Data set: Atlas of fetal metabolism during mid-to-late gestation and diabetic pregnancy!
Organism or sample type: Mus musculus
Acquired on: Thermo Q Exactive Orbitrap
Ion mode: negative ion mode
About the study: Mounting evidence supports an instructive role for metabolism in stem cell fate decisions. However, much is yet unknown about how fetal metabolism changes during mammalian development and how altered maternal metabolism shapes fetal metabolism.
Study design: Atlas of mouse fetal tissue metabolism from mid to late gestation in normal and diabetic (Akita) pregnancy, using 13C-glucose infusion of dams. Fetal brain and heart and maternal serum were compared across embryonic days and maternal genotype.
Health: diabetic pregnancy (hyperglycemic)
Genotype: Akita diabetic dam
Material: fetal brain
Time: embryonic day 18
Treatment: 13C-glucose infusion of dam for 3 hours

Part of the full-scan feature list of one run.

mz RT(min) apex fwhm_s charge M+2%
362.077 8.85 1.6e5 15 - -
347.038 8.85 1.6e5 25 1 -
585.049 8.85 1.2e5 19 - -
274.139 8.85 5.7e4 25 - -
447.093 8.85 5.5e4 22 - -
150.029 8.85 4.9e4 13 - -
201.050 8.85 4.7e4 25 - -
492.116 8.85 3.3e4 19 - -
464.094 8.85 3.2e4 16 - -
351.098 8.90 1.3e5 34 - -
303.093 8.90 9.0e4 19 - -
295.080 8.90 4.6e4 28 - -
466.013 8.90 3.0e4 16 - -
448.111 8.90 1.9e4 16 - -
379.006 8.95 1.9e5 15 - -
246.072 8.95 1.7e5 18 - -
336.068 8.95 1.3e5 15 - -
103.002 8.95 1.1e5 31 - -
661.042 8.95 9.7e4 12 - -
400.039 8.95 9.1e4 25 1 -
542.006 8.95 8.4e4 12 - -
520.024 8.95 8.2e4 12 - -
483.074 8.95 7.6e4 12 - -
260.124 8.95 6.9e4 15 - -
217.045 8.95 5.6e4 12 - -
210.032 8.95 4.9e4 25 - -
328.059 8.95 4.5e4 12 - -
334.124 8.95 4.4e4 18 - -
334.076 8.95 3.8e4 15 - -
231.026 8.95 3.5e4 19 - -
223.054 8.95 3.1e4 12 - -
342.055 9.00 1.8e5 18 - -
400.987 9.00 1.8e5 15 - -
364.063 9.00 1.8e5 15 - -
230.014 9.00 1.5e5 18 - -
281.935 9.00 1.4e5 15 - -
232.020 9.00 1.3e5 12 - -
283.028 9.00 1.2e5 25 - -
133.006 9.00 1.2e5 25 - -
231.017 9.00 1.2e5 15 - -
297.954 9.00 1.1e5 18 - -
440.031 9.00 8.2e4 21 - -
179.117 9.00 8.2e4 25 - -
498.965 9.00 7.7e4 12 - -
179.021 9.00 7.0e4 18 - -
133.032 9.00 6.7e4 28 - -
270.985 9.00 6.5e4 18 - -
379.067 9.00 6.1e4 21 - -
476.982 9.00 6.0e4 15 - -
194.995 9.00 5.2e4 25 - -
233.024 9.00 4.9e4 15 - -
286.059 9.00 4.9e4 18 - -
417.185 9.00 4.2e4 12 - -
304.069 9.00 4.0e4 15 - -
397.077 9.05 1.9e5 25 - -
335.964 9.05 1.8e5 21 - -
261.036 9.05 1.6e5 15 - -
302.969 9.05 1.4e5 15 - -
210.006 9.05 1.4e5 18 - -
439.083 9.05 1.3e5 18 1 -
163.023 9.05 1.3e5 31 - -
179.078 9.05 1.1e5 12 - -
98.972 9.05 1.1e5 21 - -
133.028 9.05 1.0e5 22 - -
105.018 9.05 1.0e5 25 - -
276.983 9.05 9.7e4 15 - -
291.011 9.05 9.5e4 12 - -
547.166 9.05 8.9e4 15 - -
336.998 9.05 8.5e4 15 - -
179.087 9.05 8.2e4 15 - -
96.957 9.05 7.6e4 25 - -
252.038 9.05 7.6e4 21 - -
326.987 9.05 6.5e4 15 - -
139.005 9.05 6.4e4 28 - -
234.912 9.05 6.1e4 25 - -
463.111 9.05 4.9e4 12 - -
182.995 9.05 4.2e4 53 - -
96.981 9.05 4.2e4 25 - -
267.057 9.05 3.7e4 12 - -
522.117 9.05 3.6e4 15 - -
205.051 9.05 3.5e4 18 - -
462.014 9.05 3.5e4 25 - -
445.078 9.05 3.1e4 15 - -
479.076 9.10 1.8e5 15 - -
252.923 9.10 1.5e5 25 - -
134.010 9.10 1.4e5 12 - -
134.032 9.10 1.3e5 9 - -
318.987 9.10 1.3e5 18 - -
133.017 9.10 1.3e5 19 - -
609.062 9.10 1.2e5 12 - -
125.023 9.10 1.1e5 18 - -
239.076 9.10 1.1e5 18 - -
133.019 9.10 1.1e5 21 - -
362.994 9.10 1.0e5 21 - -
300.977 9.10 9.9e4 15 - -
225.060 9.10 9.6e4 18 - -
194.935 9.10 9.1e4 22 - -
134.978 9.10 9.1e4 21 - -
219.035 9.10 7.8e4 25 - -
175.945 9.10 7.2e4 21 - -
503.159 9.10 7.1e4 31 - -
132.991 9.10 7.0e4 25 - -
176.942 9.10 6.9e4 15 - -
280.012 9.10 6.3e4 25 - -
72.991 9.10 6.1e4 25 - -
311.167 9.10 6.1e4 28 - -
206.065 9.10 6.1e4 18 - -
543.026 9.10 6.0e4 12 - -
379.927 9.10 5.9e4 21 - -
159.028 9.10 5.6e4 18 - -
398.953 9.10 5.4e4 15 - -
442.093 9.10 5.2e4 12 - -
298.859 9.10 5.2e4 15 - -
225.983 9.10 5.1e4 18 - -
133.005 9.10 5.0e4 28 - -
215.031 9.10 5.0e4 21 - -
336.869 9.10 4.9e4 15 - -
136.039 9.10 4.5e4 15 - -
137.939 9.10 4.2e4 28 - -
441.090 9.10 4.2e4 15 - -
135.004 9.10 4.1e4 25 - -
133.994 9.10 3.8e4 19 - -
177.039 9.10 3.7e4 31 - -
134.986 9.10 3.2e4 69 - -
361.011 9.15 2.0e5 15 - -
201.036 9.15 1.9e5 25 - -
308.056 9.15 1.8e5 31 - -
236.901 9.15 1.8e5 19 - -
196.949 9.15 1.7e5 19 - -
275.020 9.15 1.5e5 15 - -
276.023 9.15 1.4e5 15 - -
362.014 9.15 1.3e5 19 - -
396.989 9.15 1.3e5 25 - -
288.995 9.15 1.3e5 25 - -
272.923 9.15 9.3e4 19 - -
158.924 9.15 7.8e4 19 - -
141.018 9.15 7.2e4 15 - -
455.922 9.15 7.1e4 19 - -
255.911 9.15 7.1e4 15 - -
72.016 9.15 7.0e4 22 - -
418.971 9.15 6.9e4 22 - -
96.979 9.15 6.5e4 15 - -
245.026 9.15 6.5e4 25 - -
119.015 9.15 6.3e4 22 - -
335.100 9.15 6.2e4 21 - -
198.916 9.15 5.5e4 25 - -
179.039 9.15 5.1e4 25 - -
192.050 9.15 4.8e4 12 - -
523.996 9.15 4.7e4 25 - -
317.956 9.15 4.5e4 15 - -
228.047 9.15 4.5e4 25 - -
325.183 9.15 4.1e4 34 - -
256.909 9.15 3.9e4 12 - -
396.977 9.15 3.7e4 19 - -
390.142 9.15 3.6e4 22 - -
314.978 9.15 2.3e4 22 - -
392.024 9.20 2.0e5 16 - -
334.878 9.20 1.8e5 19 - -
394.065 9.20 1.7e5 31 - -
132.994 9.20 1.7e5 25 - -
296.055 9.20 1.6e5 16 - -
171.999 9.20 1.5e5 16 - -
135.036 9.20 1.4e5 25 - -
134.034 9.20 1.3e5 15 - -
230.990 9.20 1.3e5 22 - -
134.011 9.20 1.3e5 25 - -
307.006 9.20 1.2e5 22 - -
393.028 9.20 1.1e5 13 - -
412.880 9.20 1.0e5 22 - -
134.020 9.20 1.0e5 21 - -
316.952 9.20 9.4e4 22 - -
133.021 9.20 8.6e4 22 - -
266.966 9.20 7.7e4 19 - -
314.878 9.20 7.5e4 19 - -
454.974 9.20 7.0e4 16 - -
336.885 9.20 6.9e4 25 - -
352.888 9.20 6.7e4 19 - -
235.012 9.20 6.1e4 28 - -
238.975 9.20 6.0e4 12 - -
219.047 9.20 5.8e4 22 - -
231.993 9.20 5.7e4 22 - -
236.986 9.20 5.6e4 28 - -
232.996 9.20 5.2e4 19 - -
318.959 9.20 4.5e4 12 - -
416.963 9.20 4.1e4 19 - -
406.031 9.20 3.9e4 28 - -
133.053 9.26 1.6e5 22 - -
196.893 9.26 1.2e5 16 - -
417.018 9.26 9.1e4 16 - -
133.024 9.26 8.5e4 19 - -
133.002 9.26 7.7e4 22 - -
134.057 9.26 7.1e4 22 - -
182.954 9.26 7.0e4 85 - -
350.023 9.26 5.3e4 19 - -
135.061 9.26 5.1e4 22 - -
323.055 9.26 4.8e4 19 - -
351.026 9.26 4.4e4 19 - -
434.862 9.26 4.1e4 16 - -
132.973 9.26 4.0e4 19 - -
348.024 9.26 3.5e4 16 - -
134.006 9.26 3.5e4 16 - -
152.533 9.26 3.3e4 16 - -
299.000 9.26 2.9e4 16 - -
480.979 9.26 2.7e4 16 - -
146.008 9.26 2.5e4 13 - -
304.990 9.31 1.9e5 19 - -
535.034 9.31 1.2e5 16 - -
349.020 9.31 1.1e5 22 - -
377.011 9.31 9.3e4 16 - -
242.032 9.31 9.1e4 22 - -
322.052 9.31 6.9e4 16 - -
499.059 9.31 4.1e4 13 - -
379.017 9.31 3.9e4 19 - -
380.021 9.31 3.5e4 13 - -
415.034 9.36 1.9e5 16 1 -
423.020 9.36 1.5e5 16 - -
411.993 9.36 9.4e4 16 - -
196.011 9.36 7.4e4 13 - -
135.045 9.36 6.3e4 37 - -
346.946 9.36 5.3e4 19 - -
152.978 9.36 4.5e4 13 - -
183.028 9.36 4.4e4 19 - -
328.935 9.36 4.0e4 16 - -
422.023 9.36 3.8e4 19 - -
390.952 9.36 3.7e4 16 - -
207.046 9.36 3.4e4 25 - -
291.121 9.36 3.0e4 13 - -
182.945 9.36 2.4e4 19 - -
282.019 9.42 1.5e5 19 - -
289.114 9.42 8.2e4 19 - -
587.026 9.42 6.0e4 13 - -
153.984 9.42 5.0e4 19 - -
285.029 9.42 4.6e4 16 - -
228.995 9.42 4.4e4 19 - -
284.527 9.42 3.8e4 13 - -
307.150 9.42 3.7e4 16 - -
304.980 9.42 2.9e4 25 - -
293.968 9.47 1.1e5 19 - -
425.078 9.47 9.5e4 19 - -
282.520 9.47 9.5e4 19 - -
283.524 9.47 8.7e4 19 2 -
283.022 9.47 8.4e4 19 - -
79.955 9.47 5.8e4 25 - -
152.979 9.47 4.7e4 16 - -
182.979 9.47 2.1e4 22 - -
136.948 9.47 1.8e4 13 - -
338.987 9.52 1.1e5 22 - -
665.211 9.52 1.0e5 25 1 -
449.031 9.52 9.1e4 16 - -
182.936 9.52 5.8e4 47 - -
723.908 9.52 5.4e4 25 - -
647.912 9.52 4.9e4 35 - -
152.963 9.52 4.7e4 19 - -
139.013 9.52 1.5e4 16 - -
278.247 9.52 1.4e4 123 - -
625.930 9.57 1.8e5 22 1 19
284.977 9.57 1.3e5 22 2 -
576.946 9.57 8.8e4 22 2 -
506.015 9.57 8.4e4 22 - -
536.066 9.57 7.0e4 19 - -
178.902 9.57 4.7e4 51 - -
346.054 9.57 4.1e4 28 - -
559.904 9.57 3.7e4 22 - -
506.035 9.57 3.5e4 19 - -
717.072 9.57 2.9e4 28 - -
272.479 9.57 2.7e4 19 - -
641.909 9.57 2.6e4 22 - -
312.462 9.57 2.4e4 28 - -
587.976 9.57 2.4e4 25 - -
668.973 9.57 2.2e4 22 - -
166.064 9.57 1.8e4 55 - -
573.945 9.57 1.5e4 16 - -
281.247 9.57 1.5e4 112 - -
90.970 9.63 1.9e5 41 - -
276.979 9.63 1.6e5 19 2 -
543.932 9.63 1.4e5 22 - -
545.965 9.63 1.3e5 22 1 -
570.960 9.63 1.2e5 22 1 -
511.002 9.63 1.1e5 22 1 -
565.958 9.63 1.0e5 22 2 -
528.456 9.63 9.0e4 22 1 -
770.467 9.63 8.1e4 16 2 -
158.923 9.63 7.7e4 22 - -
500.969 9.63 7.4e4 19 - -
296.006 9.63 6.8e4 57 - -
524.959 9.63 6.7e4 19 - -
781.453 9.63 6.0e4 16 2 -
456.019 9.63 5.2e4 16 - -
175.034 9.63 5.0e4 16 - -
830.442 9.63 4.5e4 13 - -
392.901 9.63 4.5e4 19 - -
583.962 9.63 4.3e4 22 - -
535.945 9.63 4.3e4 22 2 -
134.959 9.63 4.2e4 38 - -
465.473 9.63 4.0e4 13 - -
126.497 9.63 3.7e4 19 - -
587.934 9.63 3.6e4 13 - -
271.463 9.63 3.5e4 13 - -
501.039 9.63 3.5e4 13 - -
505.685 9.63 3.5e4 13 - -
135.024 9.63 3.3e4 13 - -
323.027 9.63 3.1e4 19 - -
550.937 9.63 3.1e4 25 - -
509.944 9.63 2.9e4 25 - -
260.858 9.63 2.7e4 16 - -
408.009 9.63 2.6e4 13 - -
532.971 9.63 2.6e4 22 - -
271.998 9.63 2.3e4 13 - -
144.065 9.63 2.1e4 68 - -
158.918 9.63 2.0e4 13 - -
74.023 9.63 1.7e4 191 - -
134.045 9.68 2.0e5 44 - -
282.027 9.68 1.3e5 22 - -
766.014 9.68 7.4e4 16 1 45
359.004 9.68 7.3e4 16 - -
230.995 9.68 7.2e4 19 - -
360.008 9.68 6.8e4 16 - -
467.042 9.68 6.3e4 35 - -
182.934 9.68 5.9e4 44 - -
519.049 9.68 4.2e4 13 - -
770.027 9.68 3.9e4 16 - -
769.023 9.68 3.8e4 16 - -
176.038 9.68 3.6e4 16 - -
748.051 9.68 3.4e4 19 - -
480.969 9.68 3.1e4 13 - -
232.978 9.68 3.0e4 54 - -
265.481 9.68 2.5e4 16 - -
772.035 9.68 2.4e4 13 - -
561.942 9.68 2.4e4 19 - -
506.122 9.68 2.3e4 16 - -
308.977 9.68 2.0e4 16 - -
184.931 9.68 2.0e4 51 - -
527.819 9.68 1.6e4 16 - -
91.029 9.68 1.4e4 44 - -
742.065 9.73 1.1e5 19 1 -
317.097 9.73 1.0e5 16 - -
363.018 9.73 4.4e4 19 - -
373.098 9.73 4.2e4 16 - -
309.505 9.73 3.5e4 16 - -
538.946 9.73 3.4e4 22 1 -
415.074 9.73 3.3e4 16 - -
577.944 9.73 2.6e4 19 - -
160.960 9.73 2.2e4 13 - -
166.021 9.73 1.8e4 284 - -
645.919 9.73 1.7e4 22 - -
184.892 9.73 1.7e4 38 - -
200.002 9.73 1.6e4 25 - -
500.080 9.79 1.9e5 16 - -
549.935 9.79 1.1e5 28 - -
545.099 9.79 6.4e4 13 - -
393.006 9.79 4.4e4 19 - -
205.034 9.79 4.4e4 22 - -
318.092 9.79 3.6e4 16 - -
339.034 9.79 3.5e4 28 - -
341.107 9.79 3.1e4 25 - -
262.961 9.79 3.1e4 19 - -
349.052 9.79 2.3e4 32 - -
648.990 9.79 2.3e4 13 - -
302.063 9.79 1.8e4 38 - -
565.116 9.84 1.3e5 16 - -
566.120 9.84 1.1e5 16 1 -
569.130 9.84 7.9e4 16 - -
182.955 9.84 7.0e4 85 - -
316.032 9.84 5.3e4 19 - -
457.075 9.84 4.8e4 13 - -
568.126 9.84 4.5e4 16 - -
118.997 9.84 4.5e4 55 - -
407.051 9.84 3.9e4 16 - -
669.014 9.84 3.7e4 9 - -
274.139 9.84 3.5e4 16 - -
183.027 9.84 2.9e4 19 - -
126.029 9.84 2.1e4 251 - -
173.080 9.84 1.5e4 522 - -
810.076 9.89 1.2e5 16 - -
443.014 9.89 1.1e5 16 - -
832.049 9.89 9.3e4 16 1 -
303.143 9.89 9.2e4 13 - -
415.518 9.89 8.8e4 16 2 -
303.024 9.89 8.4e4 25 - -
108.036 9.89 8.0e4 16 - -
302.940 9.89 4.6e4 19 - -
479.035 9.89 3.9e4 16 - -
443.095 9.89 3.9e4 19 - -
149.007 9.89 2.5e4 22 - -
156.065 9.89 2.4e4 65 - -
461.025 9.94 1.9e5 19 1 -
187.994 9.94 1.8e5 32 - -
495.108 9.94 1.5e5 22 1 -
629.154 9.94 1.4e5 16 1 -
423.040 9.94 1.2e5 16 - -
513.119 9.94 9.0e4 22 1 -
288.082 9.94 8.7e4 22 1 -
545.147 9.94 7.8e4 13 - -
200.055 9.94 7.8e4 19 - -
121.518 9.94 7.3e4 16 - -
475.085 9.94 6.8e4 19 - -
129.041 9.94 6.6e4 19 - -
444.100 9.94 6.3e4 19 - -
130.533 9.94 6.3e4 19 - -
244.045 9.94 5.2e4 19 - -
